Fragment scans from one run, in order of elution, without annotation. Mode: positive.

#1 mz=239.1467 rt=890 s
M/Z,relative abundance
102.9729,18.2
105.0684,27.2
107.9395,14.2
110.0932,86.8
110.9529,21.9
112.9694,16.0
113.9615,21.5
114.0625,16.1
116.9957,100.0
117.0415,14.9
117.0663,16.0
118.0748,16.2
119.0882,32.5
123.0786,66.1
126.1269,37.1
128.0608,13.5
132.9662,15.3
134.8855,12.7
137.1014,16.9
139.0744,28.1
147.0190,15.8
154.1225,12.8
155.0872,14.0
155.1159,15.6
156.0759,26.2
184.0716,14.1
214.8249,13.0
223.1246,15.3

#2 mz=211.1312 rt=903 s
M/Z,relative abundance
101.0156,22.4
102.0394,20.2
104.9594,100.0
105.0711,75.7
106.0702,23.3
106.9467,44.6
107.0345,35.6
108.0457,21.3
109.0964,55.0
115.0519,51.2
117.0013,41.5
117.0652,44.8
118.8929,71.5
118.9219,69.4
119.0783,36.5
122.0687,30.1
122.9427,39.8
123.0782,43.8
127.0591,30.4
134.8898,87.5
138.0991,22.0
138.9753,21.5
140.9464,38.9
143.0717,29.2
144.0618,49.0
156.0742,35.1
167.0699,31.1
184.0998,39.1

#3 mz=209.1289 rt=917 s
M/Z,relative abundance
102.0460,39.9
103.0643,24.6
103.0829,16.3
106.0686,43.5
107.0792,35.0
108.0768,60.7
108.1071,15.5
109.0617,16.5
110.0677,48.4
111.0537,100.0
116.9890,33.2
117.0121,21.1
117.0712,35.0
119.0784,23.3
120.9604,66.4
121.0841,40.9
121.1295,20.1
122.0829,41.2
122.9502,29.8
133.0479,25.7
133.8956,30.2
134.8873,20.9
135.8641,27.1
136.1001,14.9
145.1071,24.1
150.1040,15.7
152.0716,41.5
169.0589,45.4

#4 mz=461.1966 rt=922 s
M/Z,relative abundance
124.0875,4.2
153.1008,3.6
202.0920,3.3
211.1063,3.7
227.0954,3.0
253.0709,3.0
254.0900,3.5
255.1156,5.1
256.1004,4.9
257.8629,3.2
267.0980,4.7
282.1090,6.0
283.1175,100.0
283.2632,4.1
284.1181,16.7
284.9663,3.2
285.1301,6.6
288.8145,3.3
293.1333,3.4
297.1407,3.5
299.1209,13.6
300.1151,6.6
311.1489,34.1
312.1570,18.8
313.1610,7.5
377.1440,4.0
443.0776,4.6
461.1999,10.4

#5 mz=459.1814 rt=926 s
M/Z,relative abundance
166.0983,2.4
169.0812,2.5
235.1051,2.1
239.0917,2.6
254.0867,8.9
255.1100,8.4
256.1016,2.4
265.0929,3.1
269.1389,3.5
281.1372,2.3
282.1159,2.8
283.1169,100.0
284.1232,28.6
284.2390,2.1
285.1349,7.9
293.1437,2.7
297.1238,3.6
299.1118,15.7
300.1249,3.8
311.1496,31.4
312.1578,33.2
313.1615,13.9
314.1612,2.9
326.1606,3.7
331.0879,9.1
349.0970,2.5
377.1280,22.7
378.1301,2.5

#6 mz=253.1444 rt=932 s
M/Z,relative abundance
103.0517,35.9
105.0687,100.0
105.9568,23.0
109.0635,48.7
109.0950,29.6
111.0693,25.9
115.0506,34.6
115.0741,17.9
118.9939,21.0
119.0834,23.4
121.0950,67.4
123.0777,64.6
124.0736,29.6
131.0802,18.3
133.1048,18.8
134.8911,26.6
135.0764,27.2
135.1263,18.5
137.0980,23.2
138.0988,23.4
139.1020,16.6
139.9694,16.1
140.9144,30.6
141.0666,29.6
147.1161,22.6
170.0981,31.7
212.1026,37.9
213.0615,15.0

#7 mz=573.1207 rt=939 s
M/Z,relative abundance
100.0988,91.6
101.1063,9.2
103.0112,4.8
158.9944,12.5
160.9966,10.9
283.1140,9.2
311.1494,10.2
329.1563,3.9
375.0871,14.4
377.0091,22.7
377.1233,3.4
378.0079,11.5
385.0256,3.9
393.0066,6.9
395.0114,9.5
400.0708,3.4
439.0490,38.6
440.0474,13.4
441.0467,21.2
469.1381,4.9
471.1597,6.7
475.2116,100.0
475.3626,4.8
476.2124,37.9
477.2064,6.4
535.1125,4.0
537.1171,12.1
539.1301,6.3

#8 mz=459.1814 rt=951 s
M/Z,relative abundance
166.0980,4.1
254.0796,5.2
255.1201,11.2
256.1128,3.1
269.1315,4.3
282.1119,6.5
283.1196,100.0
283.2620,3.3
284.1260,28.9
285.1314,10.1
286.1380,2.0
296.1266,2.5
297.1299,2.0
299.1126,18.6
311.1504,30.5
312.1573,38.2
313.1631,8.4
331.0840,11.4
349.0977,5.1
377.1285,19.0
378.1373,3.3

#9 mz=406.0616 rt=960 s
M/Z,relative abundance
107.0797,58.7
110.0620,69.2
110.9674,53.9
111.0461,76.8
111.0758,68.7
121.0949,98.5
123.0518,77.8
123.0781,33.9
123.9807,100.0
124.0135,33.2
126.9513,84.7
126.9805,63.1
149.0833,43.0
152.0225,34.8
154.9668,38.2
164.8649,39.3
171.9703,32.5
174.9348,37.9
180.1011,69.6
181.0876,33.1
207.1331,31.5
237.8799,41.6
245.9561,67.8
262.1065,47.2
269.9239,52.9
277.1145,49.8
283.1157,42.4
313.1534,51.3

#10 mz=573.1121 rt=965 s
M/Z,relative abundance
100.0993,58.3
158.9955,9.7
161.0099,4.5
283.1197,4.7
311.1514,18.2
347.0659,8.2
349.0545,4.9
360.0627,6.8
375.0849,13.9
377.0121,14.3
377.0795,10.2
377.9996,3.9
379.0134,8.1
393.0070,19.2
394.0177,6.9
395.0195,11.0
406.0188,7.4
439.0486,41.6
440.0581,9.1
441.0438,18.7
469.1425,7.7
471.1441,9.6
475.2106,100.0
475.3964,4.1
476.2157,37.1
477.2094,6.8
537.1313,12.2
539.1299,5.7

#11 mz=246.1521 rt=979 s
M/Z,relative abundance
100.9331,91.0
101.9468,16.9
102.9435,21.4
107.0839,100.0
112.8786,32.7
117.0441,39.4
118.0730,22.1
119.0045,24.0
119.0802,44.3
121.0930,42.8
123.0794,22.2
123.1091,36.9
124.0768,20.7
125.0926,24.1
128.0575,22.1
129.0639,19.7
130.0575,33.7
131.0823,16.6
132.0787,20.0
133.0395,43.3
135.0708,29.2
136.0482,45.0
144.9171,21.8
157.0849,17.0
172.0462,16.1
176.0975,21.0
226.0878,17.0
227.0821,32.8

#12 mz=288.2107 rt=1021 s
M/Z,relative abundance
100.9258,60.2
105.0744,100.0
107.0839,66.2
109.0672,69.5
110.0732,47.0
111.0825,55.0
113.9714,54.4
118.9268,43.1
119.0844,56.1
120.0875,34.9
121.1049,35.7
122.0941,35.4
123.0779,51.6
123.1102,26.5
124.0788,34.2
124.9285,29.2
127.0816,28.8
128.9981,39.6
130.0359,44.8
133.0957,47.9
137.0543,41.0
144.0513,28.9
145.1037,44.8
147.1145,33.3
150.1257,41.9
153.0519,35.7
181.0796,46.9
233.0696,31.2

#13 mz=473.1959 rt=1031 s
M/Z,relative abundance
101.0670,8.6
134.0968,10.7
137.0733,9.4
152.0695,7.6
189.0203,9.0
193.0468,8.0
207.9626,8.4
228.0995,15.7
256.0939,7.2
261.9916,7.2
263.9185,7.4
269.1398,7.4
283.1028,12.8
284.1309,36.2
284.1923,7.1
285.1273,9.8
312.1527,100.0
312.2549,9.4
313.1473,55.7
331.0825,29.0
336.1418,7.2
349.0890,19.6
350.0972,12.3
359.1081,12.9
360.7396,7.7
377.1241,40.2
378.1164,6.6
459.7902,9.8

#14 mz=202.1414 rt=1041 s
M/Z,relative abundance
100.9256,11.6
101.0151,25.8
101.9481,34.0
107.0746,100.0
107.1213,14.5
109.0615,12.7
111.8670,30.0
112.9659,21.0
112.9865,17.1
114.9615,43.1
115.0552,26.4
116.9638,14.9
116.9892,27.8
117.0372,17.6
118.0655,43.5
120.9580,19.7
121.0999,21.2
126.9112,11.6
128.0441,12.6
129.0639,26.8
135.9834,14.4
136.0377,12.1
146.0980,53.8
149.9676,13.9
160.0314,13.9
162.1383,16.1
173.1172,28.7
186.1307,14.6

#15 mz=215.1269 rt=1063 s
M/Z,relative abundance
100.9315,67.4
100.9704,33.4
101.0241,18.7
105.0750,51.2
106.0543,62.1
108.9606,53.8
109.0989,16.8
110.0660,17.1
111.0410,38.2
111.0731,53.1
116.9935,45.6
120.9585,27.3
126.9076,26.7
128.9978,36.1
131.0499,39.6
133.0657,23.5
133.9289,34.7
144.0965,40.7
144.9538,50.3
145.0884,39.9
148.0090,22.0
152.0494,35.9
158.8932,26.0
171.0903,31.8
172.1098,100.0
172.1545,27.7
173.0938,24.4
186.1347,35.9

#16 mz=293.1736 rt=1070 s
M/Z,relative abundance
101.9373,58.1
107.0855,41.8
109.0995,95.2
110.9859,76.0
111.0176,45.0
113.9625,45.1
117.0630,67.9
119.0779,61.1
122.9503,55.1
123.0800,92.5
125.1167,67.0
127.1050,43.7
130.9893,38.7
132.8880,45.1
133.1034,55.1
135.0821,89.8
136.9002,67.5
139.0992,40.4
142.0805,57.1
144.0864,43.5
152.9002,45.7
154.9110,48.2
156.8853,49.6
172.9506,42.4
178.8668,48.1
193.0596,100.0
196.1302,48.0
238.0797,56.4

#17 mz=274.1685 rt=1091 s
M/Z,relative abundance
100.9301,48.5
100.9719,32.7
102.0295,21.8
105.0643,41.2
106.0631,23.7
106.9770,25.5
108.0898,18.6
109.0611,28.6
112.0827,15.0
114.9813,20.9
116.9979,20.5
118.8798,20.1
119.0882,25.5
121.0965,27.9
123.0788,33.1
128.8748,15.1
133.0957,15.9
134.8914,35.7
141.9142,17.1
142.0680,23.7
144.9550,65.0
151.0770,22.4
152.9024,17.9
157.0664,15.7
172.9553,100.0
174.9519,80.0
186.0840,17.2
218.0992,23.3

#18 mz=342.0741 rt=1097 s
M/Z,relative abundance
100.9706,6.2
108.9793,9.2
111.0171,8.6
118.9799,12.1
119.0072,5.4
119.0818,6.4
121.0980,6.5
123.0789,8.9
123.1064,7.9
127.0751,5.2
144.0799,5.7
144.9244,7.8
144.9615,29.5
146.9599,5.3
153.8283,5.5
157.0955,4.1
158.8626,4.9
171.9680,4.4
172.9548,100.0
173.0783,6.9
174.8521,4.4
174.9534,68.8
175.0222,4.5
180.8755,4.0
186.8848,5.1
189.8692,4.1
206.0658,6.2
326.2022,5.2

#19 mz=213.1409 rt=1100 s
M/Z,relative abundance
100.9325,55.7
100.9651,77.7
105.0716,62.7
107.0789,100.0
108.0770,22.2
109.0648,17.3
114.0302,23.4
115.0482,29.4
116.0590,20.1
116.9890,34.2
119.0880,17.0
120.9615,46.6
122.9404,36.0
123.0761,27.1
126.0825,11.5
126.1380,11.5
129.0721,21.9
130.0771,28.8
131.9262,64.5
133.9246,13.0
141.8283,13.5
143.0806,34.6
144.0595,12.0
144.9619,12.5
154.8939,17.9
156.0882,13.9
172.0819,28.1
185.0770,17.6

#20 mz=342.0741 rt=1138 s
M/Z,relative abundance
105.0728,6.9
108.9821,3.8
109.0981,3.2
110.0631,6.4
113.0617,7.1
120.9720,3.3
123.0833,8.6
124.1166,3.1
129.0664,4.4
130.8640,3.6
131.9286,4.2
137.0575,3.1
144.9578,16.0
146.9532,10.8
161.1001,2.9
162.0730,3.1
166.0814,5.6
167.9914,4.6
172.9552,100.0
173.0673,4.1
173.1236,3.6
174.9499,58.0
175.1319,3.3
180.8630,4.3
205.8889,3.8
220.8769,3.5
227.1398,4.4
252.0988,3.6

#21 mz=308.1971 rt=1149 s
M/Z,relative abundance
103.0524,8.8
105.0728,12.9
107.0814,11.3
108.0836,7.0
111.0766,11.6
114.9621,12.5
116.9599,9.6
118.0944,8.7
120.0867,11.2
122.0543,12.7
123.0587,18.4
134.9049,6.4
136.0792,6.6
142.9760,12.3
144.9169,10.2
145.0561,9.2
147.0405,11.6
150.9055,10.2
161.1291,18.2
163.0473,10.1
185.8683,15.3
187.8766,8.3
196.1320,100.0
197.1309,16.1
207.1135,7.6
208.0901,7.4
226.8169,12.1
251.0547,7.4

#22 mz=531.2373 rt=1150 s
M/Z,relative abundance
126.9988,39.0
127.0252,16.2
130.0250,53.1
164.0667,52.1
183.1054,20.3
240.0927,27.0
249.8978,50.5
275.9414,22.3
283.1032,31.1
283.8828,37.3
284.1342,91.9
306.7873,24.7
308.9502,41.8
312.1561,41.7
312.2001,20.9
334.0637,67.7
334.0997,38.1
335.0505,23.3
339.7397,16.3
349.0844,21.4
353.1831,44.3
358.0351,25.4
377.1275,100.0
380.1947,35.0
383.1122,27.0
427.2168,18.5
429.0387,50.0
437.9630,16.0

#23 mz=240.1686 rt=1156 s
M/Z,relative abundance
100.9311,100.0
100.9764,21.7
103.0345,33.1
104.0628,37.4
105.0743,24.2
106.0735,24.9
107.0903,35.4
108.0567,45.7
109.0855,39.3
110.0950,98.0
110.1468,28.0
111.0395,44.6
111.0725,29.5
111.0907,27.4
113.9624,44.8
114.9649,42.3
116.9924,70.3
119.0841,46.9
119.1030,30.2
123.0790,90.0
124.0484,65.4
126.1267,23.4
128.0697,27.2
130.0713,22.8
142.0780,20.9
143.0891,21.5
152.0530,27.3
155.1054,23.2

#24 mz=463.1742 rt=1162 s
M/Z,relative abundance
112.0727,6.6
123.0479,8.1
149.0937,6.0
190.9611,4.1
197.0898,4.1
226.0911,4.5
227.0843,5.7
248.7834,4.5
254.0744,13.7
255.1170,15.9
255.1509,9.4
260.8381,4.3
267.1199,5.0
269.1252,4.9
282.1302,6.7
283.1214,100.0
284.1223,24.7
285.1317,5.2
295.1261,5.2
299.1142,14.0
311.1542,13.5
312.1564,4.8
313.1657,9.1
325.1609,4.5
341.0225,7.6
360.1619,4.4
365.0952,22.3
393.1092,7.1

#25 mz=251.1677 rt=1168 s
M/Z,relative abundance
102.9879,34.0
105.0743,100.0
107.0896,45.9
109.0661,35.5
110.0725,47.7
114.0133,40.0
115.0588,79.4
117.0711,93.4
118.0655,46.2
118.9214,41.5
119.0576,54.7
119.0931,75.5
120.0798,62.7
120.9615,33.7
121.0577,37.6
121.0981,46.9
123.0793,55.6
128.0606,44.6
129.0678,32.0
134.0644,53.0
134.8881,79.8
134.9632,33.1
137.0540,37.7
146.0715,33.6
147.0852,51.4
150.0802,56.6
156.9524,45.0
193.1307,44.6

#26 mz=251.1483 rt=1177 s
M/Z,relative abundance
102.9768,24.9
103.0613,35.9
105.0380,16.0
105.0711,100.0
109.0657,35.5
109.0976,14.1
115.9611,13.3
118.9162,37.4
119.0881,21.2
121.0630,25.9
122.0695,13.8
128.0587,32.7
128.9454,17.6
129.0650,17.6
132.9597,16.6
133.0677,17.0
133.1025,17.3
136.9269,26.4
139.0523,14.3
143.0822,28.3
146.0910,22.6
147.0546,26.0
148.8893,23.2
151.0749,17.7
160.0892,25.4
175.1160,15.3
180.8648,16.0
206.1461,17.0

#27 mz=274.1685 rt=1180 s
M/Z,relative abundance
100.9329,16.5
101.0593,15.5
105.0679,26.4
107.0865,56.4
109.0983,41.6
111.0542,11.6
113.9681,16.8
115.0315,12.7
117.0689,11.5
119.0937,14.4
120.0853,11.5
123.0386,14.8
123.0796,26.3
124.0827,22.0
129.9547,14.3
130.0275,11.4
130.9804,18.0
144.9575,50.0
145.0159,14.7
145.0598,11.0
146.9558,39.5
148.9113,18.8
159.0999,10.6
172.9514,100.0
173.9540,16.7
174.9541,27.2
200.1145,11.7
227.0641,15.7

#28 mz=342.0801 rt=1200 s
M/Z,relative abundance
108.9496,3.9
111.0642,4.2
114.9922,5.5
119.0874,3.9
121.0911,3.7
123.0721,4.1
124.0863,4.3
125.1000,3.8
127.0257,2.9
128.9934,3.3
133.9231,6.3
135.1367,3.8
137.0881,2.9
144.9635,3.3
171.0641,6.5
171.9670,4.3
172.9560,100.0
173.0166,8.4
173.9570,11.3
174.9522,40.0
180.8692,5.4
186.1241,6.9
193.0298,3.3
193.0789,3.9
202.8614,2.9
205.0775,4.1
207.0875,3.0
286.8257,2.9

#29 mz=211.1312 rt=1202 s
M/Z,relative abundance
103.0044,7.9
103.0532,12.8
105.0681,41.9
106.0663,37.8
107.0830,26.4
108.0793,22.5
109.0672,100.0
109.0959,26.5
115.0522,48.0
116.9969,8.2
119.0941,16.0
121.0887,14.9
123.0717,21.2
123.1149,10.5
123.1555,11.3
129.0725,17.1
131.9275,34.9
133.0020,7.3
134.8943,16.6
134.9376,7.3
137.0895,14.0
144.9524,7.7
152.9027,7.4
156.0382,18.3
170.0644,10.5
183.0643,10.0
183.1098,9.6
195.1076,8.2

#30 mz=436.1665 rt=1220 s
M/Z,relative abundance
109.0605,5.2
119.0692,5.0
123.0789,4.1
136.0561,6.4
176.0732,4.2
179.0858,7.6
225.0830,7.2
227.1247,3.7
233.0419,4.6
253.0927,3.8
254.1098,5.3
255.1203,14.1
256.1097,5.7
278.1087,4.1
282.1086,17.7
283.1190,100.0
283.2596,4.8
284.1208,26.4
299.1129,19.3
300.1101,4.5
311.1357,16.5
312.1496,9.1
327.1424,4.2
336.0508,4.5
351.0708,6.2
365.0843,21.8
366.1035,4.1
393.1143,11.6

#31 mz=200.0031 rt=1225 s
M/Z,relative abundance
100.0159,23.9
100.0368,20.1
100.9339,27.3
100.9712,17.8
101.0429,27.7
102.0280,45.4
105.0623,19.7
107.0436,57.1
107.0780,15.0
108.0590,45.8
108.0847,19.5
109.0238,20.0
109.9741,39.6
112.9697,46.6
113.9650,100.0
114.9741,28.3
115.0367,27.2
121.0080,28.7
121.0305,15.5
122.9625,31.8
124.0783,19.3
128.0542,75.9
131.0659,21.8
144.0757,40.6
145.0968,19.2
146.0992,25.8
170.1078,15.9
185.1131,33.4

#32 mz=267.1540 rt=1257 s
M/Z,relative abundance
104.0457,33.5
105.0697,100.0
107.0841,72.0
108.0827,41.7
108.9547,43.3
109.0682,41.5
116.9951,53.1
117.0716,84.9
118.9117,35.9
119.0115,46.9
121.0729,49.3
123.0804,71.9
128.9589,47.2
133.0674,44.2
134.8888,74.6
135.0762,55.0
135.1183,43.5
140.0911,55.4
143.0772,63.9
144.0888,47.4
145.0947,31.9
146.0783,44.5
147.0699,41.2
152.9011,46.1
152.9987,39.0
156.0936,89.7
157.0671,42.3
158.0980,32.6

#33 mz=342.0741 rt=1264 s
M/Z,relative abundance
103.0488,4.5
108.9814,6.9
109.0640,8.1
109.1000,4.4
111.0759,4.0
117.0738,6.4
120.9743,4.1
123.0371,4.9
123.0831,5.1
124.0829,7.1
129.0767,3.7
133.0985,4.9
139.0033,3.6
144.9614,17.4
145.0934,3.4
146.9546,7.3
148.0681,4.4
153.0085,3.7
155.0854,5.4
167.8796,5.2
172.9562,100.0
173.0815,4.9
173.9579,8.8
174.9527,64.2
175.0434,4.6
180.8782,3.9
208.8245,6.5
210.8850,4.2

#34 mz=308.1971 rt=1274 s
M/Z,relative abundance
101.0611,52.5
105.0667,47.6
108.0569,25.4
109.0553,25.0
109.0947,30.6
111.0355,20.4
113.0664,15.8
119.0803,61.3
119.1094,21.9
122.0998,15.9
122.9778,27.2
123.0686,62.3
123.1283,16.5
125.1059,34.0
130.0322,18.6
130.9751,16.7
132.8734,16.1
149.9433,15.5
156.9694,16.7
163.1007,24.7
164.8647,41.5
185.0929,32.5
188.9127,20.1
196.1364,100.0
197.1347,29.8
198.1382,28.3
209.1157,19.0
219.9462,21.9

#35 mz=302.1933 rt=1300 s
M/Z,relative abundance
105.0398,42.8
105.0677,87.9
109.0630,92.1
110.9308,52.9
111.0837,54.2
113.0561,74.7
113.0938,25.9
119.0886,66.8
121.0627,45.2
122.1013,47.1
123.0784,100.0
124.9964,42.4
133.0969,33.3
135.1138,26.6
140.9050,28.5
140.9550,30.8
142.0685,34.1
143.0769,30.0
143.8566,29.5
145.0590,26.1
148.1236,31.2
159.1062,27.4
167.0783,29.4
172.8616,25.7
172.9529,47.1
174.0906,41.1
196.0871,24.6
199.1247,23.6

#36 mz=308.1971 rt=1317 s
M/Z,relative abundance
101.0560,37.4
110.9715,16.9
111.0436,16.9
113.0590,32.1
116.9680,23.7
119.0878,56.4
123.0803,84.7
123.1179,31.0
132.8784,20.7
133.0960,18.3
139.0801,33.3
143.0823,26.3
152.9088,18.4
159.1112,22.7
162.0590,43.6
164.9995,19.1
176.9337,18.0
177.0557,25.2
184.1177,18.8
188.9027,22.2
190.1154,16.1
196.1346,100.0
196.1689,27.4
196.8663,24.2
197.1257,52.6
200.9074,21.7
202.8517,21.8
261.8800,15.6

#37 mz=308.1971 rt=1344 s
M/Z,relative abundance
101.0613,68.6
101.0872,32.3
105.0338,18.2
105.0633,30.9
107.0940,33.8
109.0856,34.0
109.1049,25.5
109.9593,21.4
110.0924,16.9
111.0833,17.1
114.0881,21.8
119.0794,20.8
122.1005,14.7
123.0769,100.0
125.1426,13.7
130.0721,13.5
140.9524,38.8
143.0815,15.4
144.9193,32.9
147.0020,13.7
150.1187,14.1
164.8707,32.5
172.0740,20.6
176.9447,16.1
196.1262,68.5
196.1775,19.6
216.8886,21.4
222.1019,16.3

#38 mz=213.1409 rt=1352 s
M/Z,relative abundance
100.9315,14.4
101.0566,54.6
103.0360,37.3
105.0684,100.0
107.0639,25.5
108.0839,26.6
109.1027,84.4
115.0463,25.7
120.9445,11.4
122.9327,29.1
123.0821,77.9
123.1027,55.6
128.0541,37.9
130.0698,19.4
130.1108,11.4
131.0826,25.7
131.9305,82.3
133.9198,33.5
135.8854,11.3
139.0470,23.6
139.0750,33.6
152.9057,28.0
157.0901,37.0
157.1279,12.5
159.0761,35.8
162.1072,15.5
177.1407,37.2
177.2093,13.0

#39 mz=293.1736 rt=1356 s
M/Z,relative abundance
101.0212,72.1
105.0386,73.9
110.0889,41.4
111.0832,68.6
114.9549,61.2
114.9809,82.1
115.0362,99.6
117.0597,43.7
119.0874,92.6
120.9147,58.4
123.0801,77.0
123.1095,40.8
129.0098,71.4
134.0920,79.4
136.9228,41.1
137.0923,100.0
152.0883,54.6
152.9030,63.0
158.9221,53.2
161.0532,98.3
161.0897,65.2
161.1169,44.8
162.8956,87.1
169.1072,66.0
197.0824,77.6
200.9317,54.2
201.0843,45.4
208.1222,64.6

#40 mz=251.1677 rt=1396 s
M/Z,relative abundance
103.0539,26.9
104.0591,20.5
104.9574,21.3
105.0727,100.0
107.0801,23.7
108.0857,21.1
109.0627,24.3
113.9645,27.8
114.9567,18.6
115.0514,35.0
115.0716,22.7
117.0712,52.2
117.0969,28.5
119.0840,58.6
120.0889,49.8
121.0823,26.4
122.0925,23.7
122.9771,33.8
123.0400,23.6
123.0786,36.0
125.0545,27.6
134.8966,59.2
136.0853,49.3
137.0944,17.6
145.0558,18.5
147.1158,19.3
152.8969,20.2
155.0691,19.4

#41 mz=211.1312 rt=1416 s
M/Z,relative abundance
103.0481,21.3
105.0727,75.3
105.0993,28.7
108.0406,32.2
109.0618,100.0
110.0789,43.8
111.0157,51.6
115.0450,53.0
118.0308,28.6
118.9795,27.0
119.0869,35.1
120.0731,30.3
120.9424,25.5
120.9723,46.8
122.0873,45.1
122.9409,60.5
129.0578,31.0
129.9313,44.0
133.0770,52.2
134.8898,70.6
134.9180,32.5
136.8928,22.4
138.9324,41.5
140.0475,77.1
155.9332,21.9
171.1010,24.4
179.0560,82.7
182.0885,63.2

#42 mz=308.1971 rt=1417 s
M/Z,relative abundance
105.0623,29.2
109.0265,35.5
109.0909,22.5
112.9869,14.0
113.0645,16.5
113.9703,15.3
116.8948,13.2
119.9673,18.6
120.0887,13.1
122.0543,14.4
123.0418,22.3
123.0649,13.4
124.0103,29.3
126.0485,11.6
128.0834,15.3
133.0540,13.0
144.9142,21.6
146.0662,13.2
153.0529,14.4
153.1073,13.5
160.0849,15.5
172.0833,13.6
172.8619,14.2
174.8811,12.3
186.1059,14.6
192.1645,11.6
196.1321,100.0
308.2009,11.5

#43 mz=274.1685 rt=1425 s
M/Z,relative abundance
100.9276,34.9
100.9655,14.2
105.0325,16.0
105.0645,15.2
107.0866,36.5
108.9756,12.7
109.0579,27.6
110.0232,13.6
110.1034,19.2
111.0767,33.0
111.9577,15.4
111.9829,17.4
119.0831,50.5
120.9523,12.9
121.0832,31.1
122.9392,29.5
127.0381,15.3
133.0992,21.5
134.8886,18.5
135.0889,16.0
144.9130,17.7
144.9617,43.8
151.0492,27.1
151.1038,15.5
156.9299,31.1
172.9565,100.0
174.9515,37.7
185.8994,13.5

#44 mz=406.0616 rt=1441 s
M/Z,relative abundance
110.0655,24.4
110.9759,13.0
111.0752,11.1
113.9619,70.8
123.0653,13.6
123.9845,60.4
125.0115,12.9
126.9475,100.0
133.0631,23.1
134.1094,11.0
136.0424,15.9
137.0063,12.1
137.0956,12.0
148.9563,14.8
151.0714,23.2
151.1063,14.8
160.9924,18.5
166.0508,14.4
167.9805,27.2
169.0865,36.1
173.0951,33.3
181.0323,10.9
193.0893,42.9
217.9806,14.0
266.7888,10.6
302.9135,14.5
306.9138,22.6
351.1214,12.8

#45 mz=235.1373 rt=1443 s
M/Z,relative abundance
105.0523,32.5
105.0731,26.3
107.0837,81.6
111.0488,35.0
116.0624,31.8
118.9179,61.0
119.0862,100.0
120.0716,67.6
121.0887,35.0
122.0870,33.1
130.0756,29.5
130.9809,35.9
131.0508,46.6
133.0977,41.1
134.0942,95.3
134.8906,39.8
134.9190,24.0
135.0716,31.5
146.0567,42.1
146.0849,31.6
148.0760,28.4
148.1024,26.0
150.0900,54.8
150.9386,23.8
152.8929,25.1
158.0882,36.5
158.1122,33.3
173.0839,26.1

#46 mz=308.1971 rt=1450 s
M/Z,relative abundance
101.0569,21.8
107.0866,8.4
108.9922,15.8
109.0775,18.6
110.1074,8.4
111.0370,14.2
111.0802,9.7
114.0732,10.4
120.9535,15.1
122.0862,8.6
123.0558,17.0
128.0568,20.1
129.9443,9.0
133.0957,29.0
134.8861,12.2
141.9597,16.0
151.1048,11.6
151.8837,16.6
161.1370,15.6
179.9441,10.8
190.0832,9.5
196.1303,100.0
202.0228,20.4
202.0506,11.6
223.0765,11.9
235.0701,10.4
254.0663,9.5
281.2906,10.3

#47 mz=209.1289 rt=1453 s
M/Z,relative abundance
102.0354,21.4
103.0072,23.2
105.0720,77.1
106.0728,27.2
107.0491,17.0
108.0759,28.4
109.0663,18.1
109.0958,21.1
111.0803,27.6
111.1125,12.5
116.9757,34.0
117.0128,26.5
117.0674,24.6
118.9161,100.0
120.9533,18.4
121.0690,27.8
124.0120,13.6
128.0408,47.2
129.0459,26.4
130.0639,21.8
130.1062,16.3
130.9995,16.3
134.8906,46.2
138.9199,28.0
138.9604,24.1
148.0790,59.3
154.0645,23.5
180.0717,20.9

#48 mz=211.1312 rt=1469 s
M/Z,relative abundance
103.0509,29.8
104.9524,24.8
105.0317,34.6
105.0649,47.0
106.0363,38.9
107.0504,43.0
108.0563,31.3
109.0690,55.6
110.0646,65.7
111.0782,31.7
112.9533,35.4
116.0570,24.8
118.0680,60.1
119.0800,45.0
120.9650,50.4
122.9756,53.1
123.0781,100.0
123.1146,33.0
124.0683,32.1
129.0894,36.7
130.0809,25.3
131.9311,86.7
132.0747,25.7
134.8875,99.3
140.0430,28.2
144.0706,41.2
156.0642,31.9
160.0777,27.6

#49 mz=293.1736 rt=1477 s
M/Z,relative abundance
101.0016,24.9
101.0592,34.7
105.0349,90.5
105.0732,87.9
106.0349,81.8
119.0847,68.0
121.0585,31.3
122.0590,23.1
123.0535,83.0
123.0765,100.0
124.0800,27.2
128.9436,36.4
129.0676,26.2
130.9457,48.1
133.0990,23.9
135.0957,22.6
136.9182,47.1
137.0944,53.0
149.0894,23.1
151.0751,29.6
152.8986,39.0
158.9115,38.5
159.0687,37.1
159.1144,35.3
160.1028,32.7
172.0898,24.3
199.1052,28.1
222.0712,26.0

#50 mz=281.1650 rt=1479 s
M/Z,relative abundance
102.9024,50.6
105.0682,100.0
106.0675,41.4
109.0640,68.2
111.0866,38.0
111.9804,49.4
116.9942,63.5
118.9202,68.8
123.0770,68.1
129.0751,62.2
130.0822,83.6
130.8990,53.9
131.0696,57.0
132.9024,37.3
133.0981,84.7
134.8931,36.8
137.0940,35.8
140.0609,37.7
149.0951,35.2
151.0013,52.7
154.8998,37.0
156.9491,50.9
163.0972,40.5
165.0364,54.0
176.9178,61.7
192.8919,48.0
222.0510,40.3
225.1374,38.8

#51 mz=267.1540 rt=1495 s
M/Z,relative abundance
105.0674,100.0
107.0480,25.2
107.0876,48.7
109.0963,37.4
111.0772,23.3
116.9911,50.1
119.0890,72.8
120.0871,24.0
121.0994,47.9
123.0459,23.7
123.0824,47.6
124.9784,22.0
126.1065,24.3
131.0803,37.5
134.8919,39.9
135.0740,20.5
136.1087,26.3
138.0756,25.7
143.0894,23.0
147.0812,22.0
147.1138,24.3
152.8976,48.1
171.0795,41.1
172.0941,20.4
174.0994,35.0
176.9594,20.2
198.0934,38.4
203.1209,30.2

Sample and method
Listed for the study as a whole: rat, mouse
Instrument: 6530 QTOF/MS
Preparation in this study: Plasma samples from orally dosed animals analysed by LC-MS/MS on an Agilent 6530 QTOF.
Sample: material: plasma
Title: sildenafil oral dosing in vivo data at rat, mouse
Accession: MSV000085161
